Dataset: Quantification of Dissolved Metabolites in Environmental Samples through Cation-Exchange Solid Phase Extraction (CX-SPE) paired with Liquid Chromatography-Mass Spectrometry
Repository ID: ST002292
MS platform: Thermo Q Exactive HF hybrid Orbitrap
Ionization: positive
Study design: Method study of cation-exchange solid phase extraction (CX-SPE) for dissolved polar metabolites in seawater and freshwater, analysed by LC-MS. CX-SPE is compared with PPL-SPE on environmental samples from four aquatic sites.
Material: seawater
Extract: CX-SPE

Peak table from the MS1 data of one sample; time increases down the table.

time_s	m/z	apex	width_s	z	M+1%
112	134.097	3.2e4	8	-	-
112	210.091	3.1e4	7	-	-
113	182.139	1.1e5	6	-	-
113	193.134	8.2e4	146	-	-
113	327.201	7.8e4	8	-	-
113	134.090	6.0e4	12	-	-
113	187.080	5.9e4	5	-	-
113	287.162	5.3e4	14	-	-
113	103.076	4.2e4	9	-	-
113	133.084	4.0e4	7	-	-
113	170.154	3.7e4	8	-	-
113	260.164	3.4e4	6	-	-
113	346.270	3.1e4	4	-	-
114	206.118	5.9e4	17	-	-
114	122.060	4.2e4	14	-	-
114	288.228	4.1e4	4	-	-
114	229.032	3.3e4	8	-	-
114	247.166	3.0e4	17	-	-
114	239.175	2.6e4	8	-	-
114	484.058	2.4e4	6	-	-
115	180.138	8.6e4	14	-	-
115	144.081	4.2e4	9	-	-
115	156.081	3.8e4	12	-	-
115	302.305	3.1e4	25	-	-
115	91.095	3.0e4	22	-	-
115	187.144	2.6e4	7	-	-
116	152.107	1.1e5	21	-	-
116	168.138	1.0e5	21	-	-
116	121.029	5.9e4	7	-	-
116	120.081	4.3e4	31	-	-
116	202.123	3.7e4	20	-	-
116	224.100	3.0e4	8	-	-
117	125.060	9.0e4	6	-	-
117	121.065	3.0e4	5	-	-
118	667.161	4.0e4	8	-	-
118	301.177	2.4e4	8	-	-
118	224.186	2.4e4	5	-	-
119	179.128	9.3e4	7	-	-
119	166.123	6.9e4	24	-	-
119	241.155	6.5e4	68	-	-
119	200.164	5.8e4	40	-	-
119	220.097	4.0e4	16	-	-
119	196.155	3.6e4	4	-	-
119	407.050	3.4e4	12	-	-
119	177.102	3.2e4	24	-	-
119	316.176	3.1e4	15	-	-
119	228.160	2.8e4	10	-	-
119	127.076	2.6e4	8	-	-
119	398.265	2.4e4	11	-	-
119	138.055	2.1e4	5	-	-
120	285.181	8.6e4	27	-	-
120	125.096	7.9e4	8	-	-
120	341.104	6.4e4	82	-	-
120	202.144	6.2e4	7	-	-
120	284.197	6.1e4	13	-	-
120	107.086	5.7e4	34	-	-
120	466.982	5.2e4	4	-	-
120	179.118	5.2e4	33	-	-
120	192.102	4.9e4	39	-	-
120	209.138	4.5e4	8	-	-
120	130.065	4.3e4	7	-	-
120	260.960	3.5e4	4	-	-
120	394.234	3.5e4	19	-	-
120	678.069	3.3e4	5	-	-
120	208.079	3.3e4	7	-	-
120	446.259	2.8e4	5	-	-
120	381.239	2.4e4	4	-	-
120	61.049	2.4e4	16	-	-
120	102.067	2.2e4	18	-	-
121	148.076	1.1e5	8	-	-
121	336.181	9.0e4	134	-	-
121	185.118	7.4e4	9	-	-
121	248.186	7.4e4	7	-	-
121	85.065	5.2e4	8	-	-
121	151.092	3.6e4	7	-	-
121	280.121	3.5e4	11	-	-
121	202.086	3.4e4	23	-	-
121	160.133	3.0e4	11	-	-
121	153.077	2.8e4	6	-	-
121	308.197	2.7e4	8	-	-
122	269.035	7.6e4	68	-	-
122	226.090	5.2e4	7	-	-
122	284.207	4.4e4	7	-	-
122	195.113	3.6e4	15	-	-
122	298.155	3.1e4	5	-	-
122	411.260	3.1e4	18	-	-
122	79.042	2.9e4	19	-	-
122	117.066	2.4e4	12	-	-
122	178.986	2.3e4	7	-	-
123	453.344	7.8e4	13	1	39
123	343.296	6.5e4	29	-	-
123	111.044	5.2e4	7	-	-
123	225.110	2.3e4	4	-	-
124	332.254	5.4e4	6	-	-
124	274.201	4.2e4	6	-	-
124	258.243	2.6e4	9	-	-
124	110.097	2.0e4	6	-	-
125	154.050	5.6e4	13	-	-
125	206.081	4.1e4	25	-	-
125	296.141	3.1e4	9	-	-
125	139.098	2.5e4	7	-	-
125	114.067	2.4e4	5	-	-
125	141.091	2.3e4	5	-	-
126	148.087	5.7e4	45	-	-
126	157.084	5.1e4	6	-	-
126	274.212	4.5e4	5	-	-
126	152.128	4.3e4	6	-	-
126	512.504	2.4e4	7	-	-
126	279.159	2.2e4	9	-	-
127	112.076	1.1e5	25	-	-
127	442.058	1.0e5	7	-	-
127	271.996	7.1e4	6	-	-
127	174.092	6.3e4	15	-	-
127	84.045	2.3e4	7	-	-
128	96.081	6.7e4	18	-	-
128	177.113	5.5e4	7	-	-
128	402.234	4.2e4	5	-	-
128	182.139	3.1e4	4	-	-
128	68.050	2.8e4	7	-	-
128	298.176	2.8e4	20	-	-
129	133.086	6.2e4	7	-	-
129	340.260	6.0e4	12	-	-
130	165.102	8.0e4	33	-	-
130	145.076	7.2e4	13	-	-
130	143.118	6.1e4	8	-	-
130	653.146	4.5e4	7	-	-
130	134.060	3.7e4	4	-	-
130	134.071	3.5e4	30	-	-
130	131.163	2.4e4	9	-	-
131	128.107	9.8e4	29	-	-
131	146.118	3.4e4	7	-	-
131	138.969	2.4e4	6	-	-
131	297.049	2.2e4	5	-	-
132	225.160	1.1e5	6	-	-
132	138.066	5.0e4	46	-	-
132	382.259	4.5e4	8	-	-
132	200.071	3.4e4	7	-	-
132	154.098	2.8e4	32	-	-
132	398.125	2.8e4	25	-	-
132	193.002	2.7e4	16	-	-
132	214.050	2.3e4	6	-	-
133	358.208	9.7e4	5	-	-
133	355.935	4.3e4	31	-	-
133	200.107	4.2e4	6	-	-
133	204.124	3.3e4	7	-	-
133	136.103	3.3e4	7	-	-
133	463.230	3.1e4	4	-	-
133	254.118	3.1e4	5	-	-
133	93.034	2.5e4	11	-	-
134	151.087	7.1e4	33	-	-
134	230.140	6.5e4	16	-	-
134	146.060	6.3e4	8	-	-
134	155.118	5.6e4	11	-	-
134	245.139	5.1e4	5	-	-
134	222.113	4.7e4	35	-	-
134	188.071	4.5e4	11	-	-
134	167.118	4.1e4	28	-	-
134	260.186	4.0e4	4	-	-
134	151.033	3.8e4	14	-	-
134	153.077	3.3e4	25	-	-
135	122.024	1.0e5	4	-	-
135	158.118	1.0e5	9	-	-
135	139.087	9.3e4	19	-	-
135	142.086	9.1e4	51	-	-
135	217.107	8.8e4	5	-	-
135	196.097	8.3e4	7	-	-
135	155.107	7.8e4	6	-	-
135	202.144	7.8e4	6	-	-
135	137.071	7.3e4	11	-	-
135	182.118	7.1e4	31	-	-
135	200.128	6.7e4	16	-	-
135	249.124	6.3e4	24	-	-
135	178.086	5.7e4	13	-	-
135	106.066	5.4e4	6	-	-
135	184.097	5.1e4	25	-	-
135	218.082	4.7e4	5	-	-
135	252.123	4.6e4	7	-	-
135	238.144	4.6e4	9	-	-
135	253.155	4.5e4	5	-	-
135	224.092	4.4e4	9	-	-
135	216.124	4.2e4	10	-	-
135	244.154	4.2e4	19	-	-
135	235.108	4.1e4	10	-	-
135	202.108	3.9e4	9	-	-
135	263.139	3.6e4	11	-	-
135	278.139	3.6e4	9	-	-
135	294.134	3.5e4	26	-	-
135	108.056	3.5e4	12	-	-
135	234.112	3.4e4	7	-	-
135	280.155	3.3e4	10	-	-
135	207.113	3.2e4	11	-	-
135	329.171	2.8e4	4	-	-
135	93.070	2.8e4	7	-	-
135	258.170	2.4e4	9	-	-
136	210.113	9.6e4	9	-	-
136	186.113	8.9e4	6	-	-
136	183.113	8.6e4	6	-	-
136	181.097	8.5e4	9	-	-
136	172.097	8.4e4	5	-	-
136	198.113	8.1e4	7	-	-
